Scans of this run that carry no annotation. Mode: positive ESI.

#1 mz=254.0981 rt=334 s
111.119 382
134.068 357
172.017 236
172.099 999
173.095 309
183.912 366
191.186 487
193.194 366
194.077 455
208.969 390
213.006 536
219.119 325
225.978 154
235.209 268
237.155 284
239.146 902
252.102 398

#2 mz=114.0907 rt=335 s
96.083 150
114.092 999

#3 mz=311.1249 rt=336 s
105.051 136
105.070 128
112.074 162
113.097 112
117.091 144
142.943 167
143.079 144
167.112 131
171.111 173
174.989 120
197.097 97
213.096 115
215.141 152
245.159 94
250.999 86
275.136 149
275.198 136
286.902 105
291.191 125
293.216 131
294.245 120
309.201 152
311.125 999

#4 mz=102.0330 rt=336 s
79.017 259
87.978 111
88.022 999
89.042 444
90.020 317
97.026 333

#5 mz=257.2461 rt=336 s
93.073 272
136.076 817
181.122 999
223.163 469
226.262 711
239.155 893
240.265 787
241.235 484

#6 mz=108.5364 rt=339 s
75.103 72
87.001 313
90.946 470
98.031 999

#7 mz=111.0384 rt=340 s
87.001 999
88.006 727
91.106 272
97.005 696
97.029 923
98.939 106
99.018 515

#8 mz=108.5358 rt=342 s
90.945 646
96.007 852
105.029 999

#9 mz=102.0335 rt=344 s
79.017 879
88.020 963
97.028 999
100.035 554
102.037 867

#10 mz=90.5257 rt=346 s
79.015 568
79.082 220
79.222 144
88.022 999
88.522 530
90.524 568

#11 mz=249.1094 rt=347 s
83.010 490
93.071 455
115.078 482
120.081 500
134.944 544
140.141 303
149.095 277
154.083 428
175.110 330
205.122 500
233.156 294
243.032 464
249.111 999

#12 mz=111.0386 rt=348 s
77.998 925
79.015 950
88.025 950
97.010 876
97.032 691
97.880 136
100.012 999
102.035 715
109.037 715

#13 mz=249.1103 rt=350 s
136.069 237
162.100 271
172.103 300
186.963 87
219.159 318
230.000 254
231.211 323
249.111 999

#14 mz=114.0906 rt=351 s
97.061 95
114.091 999

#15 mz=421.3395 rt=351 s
82.071 234
85.025 189
126.053 244
141.963 194
150.160 283
156.078 318
159.115 313
169.071 244
184.074 333
190.107 229
202.051 249
212.942 194
246.157 249
279.143 214
284.071 343
295.266 204
296.281 199
297.301 229
318.279 209
319.283 373
320.287 268
354.201 288
363.341 418
375.254 234
379.863 194
397.156 268
419.277 293
421.338 999

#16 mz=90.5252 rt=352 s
79.017 492
88.021 999

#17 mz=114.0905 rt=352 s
82.467 106
114.092 999

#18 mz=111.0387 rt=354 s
87.005 570
88.022 644
89.897 50
96.011 520
97.010 611
97.029 479
99.015 999
99.976 487
100.035 454
102.033 528
106.013 578
108.026 190
109.018 652
109.033 438

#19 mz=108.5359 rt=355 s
86.003 904
87.005 999
89.006 932
96.007 756
100.029 688
105.027 878

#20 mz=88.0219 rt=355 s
88.075 999

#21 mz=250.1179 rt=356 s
127.113 681
136.073 848
136.947 530
168.023 832
187.123 742
193.112 893
211.022 999
223.018 742

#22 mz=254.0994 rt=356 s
97.099 328
109.097 228
121.103 183
125.135 204
127.110 207
129.129 221
135.114 245
143.107 190
157.117 242
163.148 194
164.154 180
167.147 256
168.141 207
171.140 221
172.095 577
172.174 259
191.148 187
193.192 190
194.041 197
195.212 200
196.188 197
213.921 335
214.218 214
217.191 463
218.202 218
219.208 301
237.220 522
254.100 999

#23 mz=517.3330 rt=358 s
140.157 62
169.081 76
181.103 66
217.102 92
221.136 63
226.885 66
232.143 63
249.185 62
265.096 86
271.246 68
276.050 81
292.155 83
317.157 76
345.253 62
352.232 65
365.168 71
369.149 91
414.707 102
424.287 87
437.238 92
476.889 89
480.290 79
483.283 86
498.509 78
498.984 83
506.763 96
515.365 87
517.333 999

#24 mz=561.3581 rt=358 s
211.130 83
225.106 107
227.118 86
229.991 90
233.110 81
251.131 94
274.217 77
275.123 74
293.213 155
293.918 68
345.198 86
357.141 61
359.240 70
372.165 85
385.982 77
389.195 105
435.158 110
442.386 70
466.926 131
501.193 74
515.617 68
519.003 88
520.027 85
522.265 107
541.381 86
559.368 85
559.800 118
561.360 999

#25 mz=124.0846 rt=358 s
123.060 363
123.091 257
123.967 357
124.037 586
124.067 329
124.086 999

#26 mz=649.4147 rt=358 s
155.111 212
245.138 159
253.218 219
254.209 149
263.852 152
294.184 124
307.178 165
309.185 120
332.222 212
335.178 162
353.166 127
353.199 165
355.153 152
373.205 152
383.206 133
429.342 136
431.908 181
473.223 130
487.343 146
499.081 120
550.387 120
579.753 124
606.564 146
625.380 133
629.159 181
630.337 127
646.303 143
649.408 999

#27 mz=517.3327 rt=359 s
133.082 74
140.068 83
195.137 48
203.072 45
203.775 82
210.121 49
221.133 74
238.080 70
245.147 70
269.115 63
269.210 65
282.134 45
295.224 63
305.171 118
342.007 56
373.954 74
398.064 56
409.187 73
445.318 53
459.205 65
461.132 45
471.974 56
473.275 55
479.227 46
515.242 63
515.301 77
515.359 59
517.335 999

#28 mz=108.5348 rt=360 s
87.000 999
97.010 735
97.024 720
98.019 955
103.869 411

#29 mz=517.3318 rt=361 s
113.974 79
115.072 62
172.095 76
175.076 81
189.042 57
233.110 74
250.118 47
278.211 69
321.201 51
326.101 74
345.168 66
355.148 61
358.140 51
371.157 50
401.060 83
417.236 64
424.708 73
437.279 75
446.077 67
471.249 60
471.283 45
473.132 64
497.302 48
507.496 56
507.841 60
515.278 48
515.377 59
517.336 999

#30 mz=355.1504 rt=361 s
137.093 219
137.137 213
142.938 349
147.084 307
172.087 343
177.128 245
178.167 213
196.146 250
197.080 255
205.134 270
219.210 219
236.928 260
251.005 208
251.068 359
271.121 239
275.196 364
276.876 234
295.047 276
300.184 312
313.181 364
323.189 364
331.202 317
331.304 260
340.288 208
353.188 245
353.214 224
353.281 307
355.149 999

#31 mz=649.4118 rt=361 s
139.095 67
228.207 85
253.217 88
261.220 63
274.160 76
305.199 67
325.147 80
330.210 59
333.180 89
335.167 62
339.196 92
355.151 153
363.919 104
385.142 60
395.218 109
447.426 107
449.217 71
510.030 60
537.230 83
549.347 62
552.379 76
552.739 94
562.192 68
584.064 80
646.388 65
647.379 59
647.422 60
649.412 999

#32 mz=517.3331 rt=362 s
93.071 78
130.086 55
139.105 73
153.082 59
169.190 58
211.133 63
261.185 77
291.065 84
299.083 67
317.160 77
333.023 69
355.714 72
369.244 107
372.161 64
385.166 63
387.174 59
397.292 72
417.687 60
434.279 57
438.094 55
442.119 64
470.205 53
470.270 63
473.952 54
477.149 57
492.005 72
501.349 55
517.335 999

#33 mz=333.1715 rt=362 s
119.081 161
149.058 132
149.131 193
207.054 129
213.140 141
225.130 103
226.143 196
250.801 193
253.214 999
253.249 58
254.218 138
255.221 225
255.256 96
258.276 61
265.252 199
291.218 186
307.109 129
313.181 199
315.184 138
331.193 109
331.217 103

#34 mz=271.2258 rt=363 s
83.082 268
95.088 321
97.101 232
101.088 434
121.105 434
125.130 297
135.115 303
137.096 291
139.112 285
147.116 274
147.927 262
151.146 351
165.167 327
176.888 321
213.180 274
214.096 36
217.190 238
225.241 256
228.135 226
236.195 113
241.145 380
253.211 285
254.171 274
271.222 999

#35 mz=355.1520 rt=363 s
104.078 261
107.086 250
109.099 216
111.079 208
131.088 193
142.934 337
152.032 166
161.127 242
169.125 178
182.112 163
192.996 185
227.196 178
252.222 216
261.227 193
273.115 170
291.192 223
293.199 174
295.218 189
303.119 250
312.198 174
312.258 238
313.176 216
314.190 170
329.199 166
331.304 231
332.311 163
344.224 201
355.150 999

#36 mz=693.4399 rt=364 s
121.103 54
177.110 70
228.203 65
297.113 55
311.156 82
319.125 58
325.169 50
327.161 50
347.788 70
362.348 55
367.147 54
371.151 54
373.789 51
467.283 65
468.087 65
469.245 66
481.140 55
558.259 67
560.384 64
562.485 78
595.346 74
597.395 56
647.694 65
664.399 66
666.091 51
690.495 99
691.128 55
693.440 999

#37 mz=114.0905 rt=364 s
102.027 212
114.092 999

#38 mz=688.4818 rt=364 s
89.058 304
175.829 293
177.110 288
189.114 304
211.058 252
212.041 319
227.202 999
228.195 263
257.130 273
315.209 247
315.234 237
339.204 293
355.149 340
357.166 505
367.143 242
399.176 330
410.185 299
460.275 232
463.261 252
523.788 273
527.169 252
571.959 283
592.343 283
592.933 273
606.329 247
671.458 515
685.194 360
688.483 737

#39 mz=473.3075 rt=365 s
168.123 58
201.052 82
264.272 61
274.111 57
284.943 56
311.212 62
313.264 69
328.118 75
342.261 54
352.233 74
357.757 47
377.179 67
384.258 78
385.162 88
387.139 52
389.988 63
393.321 135
407.133 61
407.219 62
417.253 66
434.138 75
437.304 66
439.890 51
451.257 83
456.360 53
468.191 52
470.831 51
473.308 999

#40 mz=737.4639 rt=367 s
135.117 129
177.115 136
188.109 236
227.127 121
227.199 118
244.177 115
303.150 184
309.184 123
319.188 118
323.815 126
333.197 126
355.160 121
537.287 118
539.306 121
555.257 131
567.356 115
587.379 136
604.412 115
607.301 129
622.709 134
643.355 121
675.043 118
681.167 134
715.361 152
719.483 126
732.498 123
735.490 163
737.461 999

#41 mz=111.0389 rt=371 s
79.020 688
88.043 571
96.026 623
97.034 882
100.085 260
106.032 999
106.977 415

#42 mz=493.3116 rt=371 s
89.059 148
99.077 123
140.070 160
143.107 117
167.078 163
172.095 172
174.096 191
175.115 166
187.088 169
242.165 126
247.127 138
249.150 132
287.155 132
309.063 120
314.232 178
318.198 191
356.904 169
365.128 160
375.043 169
380.134 191
381.200 169
434.246 160
437.121 191
452.195 120
483.195 178
491.168 141
491.327 126
493.313 999

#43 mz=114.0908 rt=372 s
102.510 252
114.090 999

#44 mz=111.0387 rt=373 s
100.029 278
108.940 481
109.018 999

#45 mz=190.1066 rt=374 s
87.042 999
125.963 198
130.087 856
130.997 263
143.974 192
144.982 263
149.010 258
150.094 165
163.064 340
166.950 137
167.951 417
172.095 252
175.118 335
190.103 521

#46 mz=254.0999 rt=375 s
87.042 473
95.084 486
97.103 340
105.031 286
121.104 353
130.023 286
130.052 306
133.087 366
140.112 233
166.824 60
172.095 773
172.127 360
173.097 486
186.119 340
213.001 100
214.003 300
217.193 333
219.078 286
227.958 200
231.142 333
235.093 226
235.207 400
237.088 313
239.149 380
254.099 999

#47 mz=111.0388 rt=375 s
87.002 999
88.021 884
97.024 606

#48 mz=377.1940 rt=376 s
123.106 258
149.070 234
203.041 210
205.915 62
217.079 186
225.166 301
272.977 220
281.083 210
297.239 999
298.242 435
302.089 163
317.203 201
319.210 315
323.239 210
330.275 234
331.215 201
334.203 315
336.099 134
339.731 148
343.214 296
358.994 172
359.285 96
375.174 153
375.370 148
377.197 201

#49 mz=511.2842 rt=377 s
96.089 700
98.984 586
182.086 586
191.145 712
197.128 574
213.093 632
231.069 643
240.091 551
250.977 700
261.188 505
268.115 505
295.161 517
319.377 907
321.049 689
367.261 586
375.228 632
391.292 655
392.307 494
393.150 494
401.706 907
433.261 562
451.278 494
453.244 689
455.299 609
461.287 723
461.342 781
495.345 609
511.281 999

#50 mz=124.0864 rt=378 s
79.020 255
88.021 103
100.032 345
105.070 255
109.027 314
124.085 999

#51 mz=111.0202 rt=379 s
97.031 746
100.033 999

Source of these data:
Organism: Homo sapiens
MS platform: maXis
Run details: treatment: personal products before study; time: week 0; method: C18 positive ESI, maXis Q-TOF; material: skin swab, Face; clinical group: healthy
Study: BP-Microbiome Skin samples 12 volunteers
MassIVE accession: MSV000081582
